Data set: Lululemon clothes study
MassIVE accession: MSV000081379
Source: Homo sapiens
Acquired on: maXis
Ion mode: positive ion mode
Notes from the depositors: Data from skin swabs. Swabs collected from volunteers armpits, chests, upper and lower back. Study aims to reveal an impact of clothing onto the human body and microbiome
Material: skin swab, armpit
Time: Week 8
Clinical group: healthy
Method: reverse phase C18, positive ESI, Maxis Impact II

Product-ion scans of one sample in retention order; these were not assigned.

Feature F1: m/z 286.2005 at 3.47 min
115.086:35 130.047:25 137.094:35 145.103:31 154.073:41 157.091:31 159.121:26 165.072:37 175.110:29 181.124:35 183.139:28 189.089:30 221.066:24 227.156:31 229.139:26 241.195:24 244.176:25 245.045:26 249.145:31 251.152:30 255.052:38 255.084:33 267.161:26 269.143:28 269.192:30 270.147:29 277.128:27 286.203:100

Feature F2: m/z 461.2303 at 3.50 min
107.086:6 109.061:6 143.085:7 144.114:6 154.117:7 177.052:7 201.052:50 202.058:9 209.115:7 237.083:6 237.110:10 237.148:8 239.137:6 241.120:7 244.036:7 249.111:10 257.149:7 268.145:8 290.191:6 309.125:6 347.161:6 368.209:8 388.701:7 425.201:7 425.248:6 443.232:8 459.221:100 461.228:60

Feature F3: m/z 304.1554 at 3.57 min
111.113:63 113.059:43 123.078:50 134.098:43 135.119:54 137.059:69 161.067:52 165.154:48 175.151:41 176.985:54 188.113:39 193.161:54 198.085:59 215.078:43 219.107:61 235.088:46 251.193:69 258.083:46 258.211:44 259.195:100 269.116:59 269.175:50 271.140:52 272.112:54 274.129:56 287.139:48 302.161:52 304.156:81

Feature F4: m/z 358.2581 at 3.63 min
85.026:5 89.069:5 105.107:5 109.066:5 119.090:6 123.082:5 137.099:6 145.060:5 147.078:5 158.078:5 161.134:8 162.017:6 179.146:6 181.054:8 184.074:13 187.114:10 189.027:5 206.094:5 217.103:5 226.080:7 256.226:10 257.101:5 261.144:5 300.137:5 306.222:5 312.070:6 336.129:6 358.260:100

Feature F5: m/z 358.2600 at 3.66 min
85.028:10 85.040:13 93.072:10 95.088:25 104.108:16 105.109:9 107.086:9 135.117:9 151.187:10 157.056:9 161.136:9 162.022:9 169.111:10 177.089:9 181.078:10 184.075:10 189.042:10 201.093:10 220.066:13 238.130:10 254.191:10 261.086:9 280.136:11 285.229:9 300.128:11 329.098:9 356.245:11 358.258:100

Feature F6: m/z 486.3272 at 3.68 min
133.067:20 149.088:20 161.135:24 193.017:19 193.125:28 203.038:23 204.078:19 208.068:20 219.024:20 242.179:24 256.198:20 272.204:19 275.165:24 299.202:26 311.191:21 319.071:19 323.182:21 327.204:28 358.272:22 365.234:26 379.254:19 440.246:21 447.704:21 451.289:19 454.281:23 484.205:22 484.279:25 486.331:100

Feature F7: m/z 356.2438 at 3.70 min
93.073:3 99.081:11 104.109:7 111.082:3 124.087:3 129.070:3 133.103:5 141.091:3 150.135:4 162.127:3 167.144:22 168.089:4 168.150:4 170.055:4 179.050:7 181.048:7 183.037:5 183.819:3 184.075:33 195.141:3 213.143:5 229.093:4 295.148:4 297.172:10 337.119:4 345.670:4 354.221:4 356.243:100

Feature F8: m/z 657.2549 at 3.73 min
104.105:12 107.050:26 181.049:100 182.060:13 184.072:54 199.062:30 226.098:13 235.082:12 241.037:12 290.174:13 325.118:17 325.161:12 340.165:12 343.101:37 351.228:12 361.275:13 377.104:13 378.197:13 383.204:13 389.231:13 401.111:12 417.147:12 424.057:12 435.659:15 561.271:15 654.697:13 655.335:37 657.252:12

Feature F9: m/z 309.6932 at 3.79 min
85.028:56 99.078:95 116.013:52 139.111:40 144.104:39 145.110:40 149.115:38 153.126:44 162.021:91 163.003:38 167.109:44 171.116:49 186.067:40 193.159:100 207.138:62 209.132:35 211.171:90 221.177:71 275.205:52 279.230:47 287.199:43 293.149:36 293.214:35 300.706:48 301.698:42 307.188:51 308.190:47 309.693:39

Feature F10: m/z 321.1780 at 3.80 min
93.075:11 95.086:13 110.072:10 112.119:9 130.049:10 134.109:10 144.018:8 151.074:7 166.071:12 175.109:14 175.148:9 179.047:10 204.074:10 232.156:13 233.092:9 241.030:7 256.156:9 258.168:10 263.155:8 265.068:10 281.116:8 285.195:8 286.103:8 299.061:9 303.156:13 303.225:12 311.756:11 321.177:100

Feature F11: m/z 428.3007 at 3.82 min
123.080:6 127.076:9 129.091:7 135.119:13 145.053:9 149.088:7 159.094:6 183.104:7 187.133:6 189.111:8 189.129:6 194.100:7 195.140:6 197.061:7 198.080:6 215.142:7 223.131:7 271.156:7 313.179:7 325.111:8 328.152:7 334.677:8 349.204:7 408.281:9 409.269:7 414.252:7 426.288:8 428.302:100

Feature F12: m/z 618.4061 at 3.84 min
103.075:23 135.117:32 145.093:23 163.074:32 184.067:22 225.137:22 231.135:21 274.069:24 278.186:27 281.117:21 285.101:30 285.218:21 305.142:23 351.214:22 353.202:22 361.112:22 375.154:21 380.227:21 385.277:24 440.093:30 457.299:24 459.179:27 461.118:21 466.247:24 488.229:26 523.241:21 599.377:22 618.404:100

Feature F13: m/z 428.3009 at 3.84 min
85.029:10 95.088:10 113.059:10 117.053:10 141.090:11 161.077:10 165.090:11 189.165:19 191.170:13 195.097:10 207.101:10 211.083:11 223.060:10 237.152:11 251.067:10 251.123:10 267.164:12 281.137:13 294.081:10 321.169:18 375.312:10 377.270:10 389.101:10 411.253:10 422.221:10 426.224:14 426.282:15 428.300:100

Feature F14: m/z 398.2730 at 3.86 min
81.069:26 85.026:22 85.052:26 85.065:24 99.083:36 103.076:100 141.096:27 143.102:26 147.099:24 148.088:22 149.129:25 157.128:23 177.077:21 191.141:50 198.146:21 205.091:24 217.165:34 225.107:21 244.290:21 253.158:22 313.104:31 325.131:22 325.214:26 334.076:22 345.247:25 381.264:23 396.204:23 396.243:37

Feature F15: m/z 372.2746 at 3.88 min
85.031:17 91.055:14 111.081:26 150.062:14 153.129:10 157.048:18 157.103:13 158.105:12 175.103:13 184.079:12 193.124:11 211.156:12 214.170:11 221.080:10 223.163:10 227.114:11 239.146:15 254.195:16 272.209:15 281.210:12 295.186:23 296.195:15 301.175:11 313.129:11 320.148:11 352.171:13 370.163:11 372.275:100

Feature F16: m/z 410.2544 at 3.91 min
85.028:12 123.080:8 131.077:7 133.066:13 143.087:10 147.095:7 157.049:9 159.120:8 167.082:7 169.085:18 177.117:7 185.130:9 205.163:7 213.133:12 213.162:9 215.148:8 225.158:7 231.138:9 253.197:33 271.204:9 271.317:7 315.169:7 351.163:25 352.169:11 373.221:8 390.261:7 391.241:10 410.254:100

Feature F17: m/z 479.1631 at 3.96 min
104.105:25 107.084:22 135.075:25 137.058:21 143.107:20 147.086:21 149.098:20 153.071:20 174.091:24 175.109:20 198.116:21 213.973:22 243.141:20 244.179:23 271.200:53 327.166:34 355.286:20 363.190:21 396.237:21 407.114:32 442.252:22 443.139:100 444.141:42 447.169:21 461.148:49 463.159:21 477.260:25 479.165:98

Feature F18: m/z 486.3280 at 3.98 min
77.064:15 103.078:26 121.106:11 147.102:10 148.105:9 161.041:12 161.099:9 191.124:9 193.125:12 197.133:10 209.135:9 213.073:12 225.117:11 231.099:12 268.167:10 271.205:13 274.993:11 289.191:10 335.191:9 343.117:9 348.171:11 348.282:9 399.247:9 407.115:12 443.136:13 484.154:12 484.304:11 486.326:100

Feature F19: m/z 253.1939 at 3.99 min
97.063:31 106.075:34 113.063:24 134.105:22 143.088:34 152.116:41 157.051:29 157.103:22 159.121:46 161.137:22 171.082:24 171.119:23 183.104:27 187.087:27 189.122:26 197.027:41 197.133:84 198.141:35 201.053:24 207.101:27 208.143:33 209.115:29 224.140:27 225.151:26 235.167:26 237.161:32 238.179:23 253.195:100

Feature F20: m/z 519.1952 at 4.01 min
100.079:6 126.099:5 152.079:5 163.036:5 176.993:5 229.174:5 232.138:7 235.134:6 237.104:6 237.135:5 245.135:5 248.163:6 256.166:7 257.149:6 273.242:5 274.102:6 281.180:5 335.133:5 436.137:7 453.949:5 475.351:6 476.185:5 482.260:5 499.291:6 501.260:6 510.766:7 517.315:5 519.197:100

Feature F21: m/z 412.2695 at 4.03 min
85.065:11 99.042:18 119.083:12 122.024:11 142.937:11 143.107:15 144.942:12 154.095:12 173.134:11 197.134:18 211.130:18 213.163:22 215.142:11 227.135:12 237.184:11 253.162:11 253.194:15 271.205:14 293.160:13 293.212:14 300.130:23 307.195:15 307.261:11 311.220:25 351.163:16 375.235:18 393.260:19 412.270:100

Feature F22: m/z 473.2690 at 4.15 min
99.079:21 100.084:8 102.091:14 113.099:8 116.013:9 161.131:14 162.021:9 163.109:12 177.054:9 180.063:8 181.123:10 193.164:11 195.133:8 213.111:12 231.117:9 259.204:21 277.216:17 283.153:9 283.207:8 295.224:20 308.151:8 311.218:10 436.257:9 440.230:9 455.256:12 456.248:16 471.302:11 473.266:100

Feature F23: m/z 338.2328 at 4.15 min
94.123:25 135.121:11 151.110:22 159.116:24 171.066:29 177.123:13 186.085:25 197.083:15 215.165:24 217.021:16 219.177:27 220.183:24 229.126:19 233.134:23 247.078:13 248.190:25 249.183:17 257.184:19 274.188:32 277.223:18 285.060:27 301.172:23 305.173:21 336.146:11 338.228:100

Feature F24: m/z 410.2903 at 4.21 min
85.027:6 91.053:4 95.045:4 107.088:5 119.083:4 125.094:5 135.114:4 147.119:8 157.047:6 159.121:4 161.140:4 185.133:4 189.166:4 191.142:4 209.119:5 213.165:7 215.177:6 255.209:4 277.111:4 286.181:5 292.148:4 294.228:4 313.211:4 349.190:4 353.178:12 357.253:5 408.275:8 410.287:100

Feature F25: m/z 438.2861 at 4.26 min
85.030:12 93.077:11 95.082:12 109.065:10 121.062:10 129.068:8 131.085:14 132.090:10 135.119:10 144.099:11 147.077:9 147.120:9 163.110:10 166.143:9 190.111:9 207.141:9 231.174:10 251.129:9 259.168:12 267.173:11 275.125:8 277.172:10 326.152:9 395.245:9 423.236:9 436.246:19 436.286:10 438.285:100

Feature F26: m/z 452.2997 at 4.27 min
125.096:13 133.103:11 147.113:8 161.098:7 171.101:9 177.089:9 183.085:7 189.113:17 201.162:9 211.092:9 217.142:8 227.128:30 228.128:14 239.123:44 245.137:44 246.139:11 250.133:7 256.210:12 267.121:32 295.187:7 397.218:9 414.299:12 415.230:30 415.299:18 416.238:18 435.262:8 450.283:27 452.298:100

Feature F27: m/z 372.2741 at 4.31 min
85.029:6 95.080:6 107.089:7 111.134:5 130.054:6 131.076:5 133.108:6 134.107:7 139.111:6 141.094:6 145.049:6 147.084:7 155.144:6 157.101:6 169.157:8 174.141:6 189.174:6 200.165:7 213.073:6 215.178:6 255.210:13 260.128:6 351.191:6 353.181:8 354.182:10 357.204:6 370.253:6 372.274:100

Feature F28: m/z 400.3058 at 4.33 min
80.061:12 100.049:14 137.131:17 141.089:12 144.107:14 166.163:12 175.090:12 188.077:12 189.153:17 193.122:13 203.182:17 211.133:12 235.176:13 245.135:16 247.084:12 251.085:17 258.085:26 269.136:12 271.130:18 273.275:12 280.172:16 289.174:12 300.119:14 311.204:12 324.224:20 351.179:18 398.288:29 400.305:100

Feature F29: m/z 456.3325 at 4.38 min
85.028:15 95.084:25 113.051:12 135.080:16 135.126:19 137.122:12 140.085:11 145.060:12 147.079:17 159.139:17 169.082:11 177.088:10 181.126:13 211.075:13 217.195:12 237.098:11 251.174:15 251.199:17 259.197:12 261.037:11 262.136:13 293.176:13 305.118:14 409.171:12 418.143:15 439.266:13 454.316:50 456.329:100

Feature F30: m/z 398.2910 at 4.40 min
86.032:12 95.084:16 100.084:14 127.078:16 129.059:13 138.133:14 139.150:17 140.125:15 144.099:14 149.129:15 173.083:15 189.056:16 191.179:18 192.182:14 204.177:12 209.197:13 210.188:14 213.146:16 232.105:16 237.080:14 239.138:14 241.083:15 255.204:13 274.132:22 301.217:13 339.211:17 390.194:14 398.289:100

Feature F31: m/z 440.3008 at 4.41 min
85.030:9 91.054:7 97.067:7 99.081:7 100.094:7 107.088:6 119.085:6 135.082:6 139.008:7 163.148:7 166.968:7 171.118:6 173.096:6 181.119:7 205.160:9 217.118:6 221.155:9 227.150:6 229.150:9 234.145:7 281.183:6 313.093:6 338.312:6 355.097:7 366.303:6 384.253:6 427.129:7 440.300:100

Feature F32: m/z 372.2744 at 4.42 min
85.016:5 95.086:13 103.920:5 107.082:5 109.100:9 111.078:5 113.057:6 133.098:5 145.051:9 151.146:7 162.117:6 169.156:6 177.162:8 185.174:5 193.121:5 199.970:5 215.184:5 217.100:6 220.139:5 255.197:8 256.216:5 279.121:5 295.167:5 297.200:6 323.098:6 336.245:5 370.267:7 372.273:100

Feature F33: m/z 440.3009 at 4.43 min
105.068:5 108.053:6 109.064:6 112.114:6 125.058:5 162.139:6 163.148:6 165.051:7 169.099:5 169.963:6 173.119:5 177.088:10 183.101:6 191.142:6 205.161:9 209.114:5 211.109:7 213.163:6 245.134:6 251.064:5 269.119:7 271.077:7 279.198:7 285.221:6 293.132:7 304.144:7 310.147:6 440.298:100

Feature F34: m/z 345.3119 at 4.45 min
94.033:15 111.082:16 133.101:14 140.114:12 141.096:11 152.118:12 155.145:16 162.114:16 163.072:12 177.168:11 181.083:11 183.174:12 193.127:15 200.167:16 206.139:17 227.135:11 228.108:13 240.174:18 240.233:100 241.234:33 248.062:13 287.122:10 291.192:22 294.217:11 310.186:15 327.223:14 328.379:15 345.309:69

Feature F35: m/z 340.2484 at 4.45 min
85.028:24 89.058:18 93.071:20 95.082:22 107.086:12 119.083:13 138.138:22 139.052:15 144.103:18 149.095:18 179.142:32 203.074:15 221.115:15 259.190:18 262.184:21 267.199:20 269.159:15 281.182:13 282.176:28 291.090:15 301.874:17 323.131:15 325.164:19 325.236:16 332.153:13 338.092:20 338.236:19 340.244:100

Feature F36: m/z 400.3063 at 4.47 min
95.086:4 107.085:5 109.067:6 111.029:5 123.118:5 126.081:4 134.109:4 135.119:7 144.097:4 189.114:5 195.014:5 203.178:4 213.110:5 219.175:4 220.169:4 234.182:4 240.229:4 245.142:5 261.182:5 306.169:5 317.180:4 338.305:6 353.253:4 362.225:4 382.226:4 398.105:4 398.290:7 400.306:100

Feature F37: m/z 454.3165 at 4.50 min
99.083:5 100.089:6 119.090:7 121.102:5 123.074:5 133.051:5 135.118:5 137.096:9 149.091:5 207.177:5 213.104:6 217.121:6 217.189:5 219.174:5 223.134:5 233.187:9 251.201:5 255.163:5 264.090:5 275.218:5 284.143:5 297.167:5 340.161:5 358.200:5 401.255:7 437.318:5 452.301:10 454.317:100

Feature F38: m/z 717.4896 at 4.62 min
240.232:100 241.235:15 242.241:3 343.295:57 344.299:17 345.302:4

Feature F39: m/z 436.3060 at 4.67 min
93.076:4 95.087:3 111.071:3 125.095:4 131.108:3 139.079:3 149.132:5 162.135:3 163.110:4 165.052:4 177.130:4 185.101:3 187.108:6 190.129:3 205.118:3 245.076:3 259.258:3 275.197:5 291.159:3 311.367:3 347.217:3 360.243:3 404.221:3 419.232:3 420.049:3 420.312:3 434.281:8 436.306:100

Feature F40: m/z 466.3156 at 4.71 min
91.057:5 98.074:5 99.080:11 103.041:5 133.062:4 135.082:4 136.077:4 141.127:4 144.099:4 168.141:5 193.163:4 193.183:4 195.097:4 207.138:9 207.181:4 231.173:5 232.175:4 239.176:4 246.096:4 266.113:5 337.236:4 347.249:6 377.115:4 411.253:6 440.728:6 447.729:4 449.264:8 466.317:100

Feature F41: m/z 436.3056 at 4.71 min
93.071:5 94.036:5 111.077:5 119.085:6 131.106:14 143.111:5 147.110:6 152.113:6 162.135:5 163.110:5 177.115:6 191.134:5 222.029:5 227.099:6 232.214:5 239.096:8 246.134:5 287.122:6 302.199:5 330.117:6 339.702:6 353.208:6 375.223:5 417.268:10 430.309:5 434.155:5 434.282:8 436.306:100

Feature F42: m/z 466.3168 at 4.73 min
91.056:7 99.079:7 133.103:8 144.104:10 151.109:7 177.125:13 199.143:7 201.163:13 209.075:7 227.147:7 228.187:8 233.135:9 243.209:8 244.219:8 249.184:8 264.155:10 265.143:7 306.206:8 326.134:7 339.264:23 409.259:8 414.297:31 415.305:15 432.312:40 433.309:12 450.248:12 450.323:13 466.316:100

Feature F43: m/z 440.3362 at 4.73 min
85.032:4 94.032:6 95.086:7 99.081:3 105.070:3 107.086:3 111.117:4 117.091:4 123.117:5 131.104:5 147.122:3 149.137:3 158.105:3 175.151:3 184.075:4 187.149:5 222.115:3 233.223:4 251.168:3 261.226:4 264.112:3 273.048:3 279.228:5 420.292:3 420.729:3 422.332:5 438.315:7 440.338:100

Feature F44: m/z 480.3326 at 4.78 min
95.088:11 99.077:12 109.072:11 109.103:14 129.071:12 145.105:11 165.126:19 175.149:10 185.088:11 227.114:10 231.211:10 235.109:9 235.134:10 251.206:11 259.210:9 261.147:11 265.146:9 279.154:13 289.137:12 295.117:9 334.210:12 369.226:11 406.233:11 410.289:10 443.303:13 473.274:10 478.278:14 480.332:100

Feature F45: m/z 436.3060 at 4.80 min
95.086:8 99.081:8 107.086:4 121.030:4 133.099:9 147.118:4 149.118:4 155.152:4 159.080:4 161.095:8 163.123:4 177.128:9 181.078:4 189.128:4 219.105:5 231.184:4 239.078:4 239.158:4 241.136:4 243.110:4 246.153:5 266.247:4 275.199:4 293.137:4 365.242:4 381.192:4 419.228:5 436.306:100

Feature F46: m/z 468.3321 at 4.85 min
86.032:9 93.071:8 99.043:8 124.083:8 131.092:8 135.117:12 144.102:15 149.130:9 162.112:14 163.156:8 164.081:8 168.146:9 184.074:9 219.172:8 221.033:8 233.200:12 264.178:11 277.118:10 400.306:8 421.224:9 432.314:9 433.252:7 450.253:10 452.339:7 465.338:10 466.278:11 466.320:10 468.331:100

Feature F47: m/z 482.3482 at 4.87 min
95.086:16 107.090:9 123.118:10 125.085:10 137.138:10 148.118:11 150.103:10 151.105:12 155.070:10 157.083:11 177.048:11 181.067:10 209.123:10 211.147:10 222.159:9 250.152:10 252.194:11 267.144:10 267.166:10 273.232:11 279.200:10 399.240:10 450.501:10 464.236:10 465.350:10 479.249:10 480.313:10 482.348:100

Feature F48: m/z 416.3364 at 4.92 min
85.030:16 109.099:7 153.061:7 153.098:5 162.082:6 169.090:7 207.202:5 223.116:6 227.122:6 229.135:6 245.131:5 255.160:9 257.162:6 260.160:6 283.083:5 335.217:6 339.249:13 345.234:6 371.249:6 376.138:5 378.257:6 381.215:6 400.242:6 414.238:5 414.318:15 414.350:9 414.697:5 416.337:100

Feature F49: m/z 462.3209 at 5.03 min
85.028:3 99.080:3 107.086:3 119.088:6 133.080:3 145.098:3 153.080:3 163.113:3 165.136:3 167.071:4 183.120:3 187.109:5 187.158:4 190.117:4 205.026:3 245.157:3 263.162:3 273.213:3 275.241:3 276.210:3 291.153:3 301.214:3 340.190:3 374.198:3 403.244:16 403.292:3 425.290:3 462.321:100

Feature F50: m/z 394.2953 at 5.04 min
83.062:8 85.033:12 96.093:5 109.101:8 121.105:10 123.025:5 127.073:8 133.110:5 149.099:5 177.128:5 191.181:6 205.197:6 209.127:5 232.087:6 233.095:5 235.149:5 249.161:5 259.174:6 265.136:5 279.153:7 289.177:5 292.233:5 306.128:6 327.085:5 333.200:6 383.169:5 392.284:8 394.295:100

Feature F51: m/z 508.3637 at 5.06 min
91.057:7 105.066:8 107.088:11 109.076:8 144.103:8 145.045:7 148.110:8 155.009:8 160.120:10 173.133:17 189.089:8 197.114:8 199.112:7 213.160:8 215.151:8 223.134:7 225.116:8 230.110:8 247.166:8 249.136:8 259.062:8 267.108:8 283.190:8 305.212:7 352.034:7 505.330:8 506.349:8 508.368:100
